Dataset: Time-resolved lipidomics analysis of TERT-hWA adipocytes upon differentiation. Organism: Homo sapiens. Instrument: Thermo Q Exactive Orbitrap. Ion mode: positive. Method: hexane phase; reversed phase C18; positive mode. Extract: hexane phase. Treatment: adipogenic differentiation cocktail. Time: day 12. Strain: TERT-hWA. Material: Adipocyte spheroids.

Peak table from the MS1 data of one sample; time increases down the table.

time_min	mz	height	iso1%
23.68	276.2175	5.1e4	-
23.68	500.2440	4.6e4	-
23.68	379.2529	4.6e4	-
23.73	464.3743	2.0e5	-
23.73	336.5682	5.2e4	-
23.73	504.8482	4.7e4	-
23.73	394.3014	4.5e4	-
23.78	389.2546	5.4e4	-
23.78	327.1786	4.7e4	-
23.78	415.3172	4.6e4	-
23.82	991.8681	2.9e5	71
23.82	570.4375	1.4e5	-
23.87	885.7901	1.7e5	60
23.87	462.1475	7.9e4	-
23.87	368.2648	4.7e4	-
23.91	920.8652	6.5e4	-
23.91	385.2925	4.9e4	-
23.91	330.2642	4.9e4	-
23.91	363.3110	4.6e4	-
23.96	434.7809	5.7e4	-
23.96	315.1500	5.0e4	-
23.96	777.8140	5.0e4	-
24.00	981.8251	1.4e5	62
24.05	289.1779	5.3e4	-
24.09	468.8157	8.2e4	-
24.09	464.2931	5.3e4	-
24.14	408.3330	4.3e4	-
24.18	358.2510	5.2e4	-
24.18	304.3003	5.0e4	-
24.18	379.2528	4.5e4	-
24.18	356.3891	4.0e4	-
24.23	944.9022	7.9e4	-
24.23	291.8718	5.5e4	-
24.23	274.1885	4.8e4	-
24.27	422.2907	4.9e4	-
24.32	455.3139	4.1e4	-
24.36	368.4256	5.2e4	-
24.36	319.2846	5.0e4	-
24.36	277.1781	4.0e4	-
24.41	939.8366	2.8e5	66
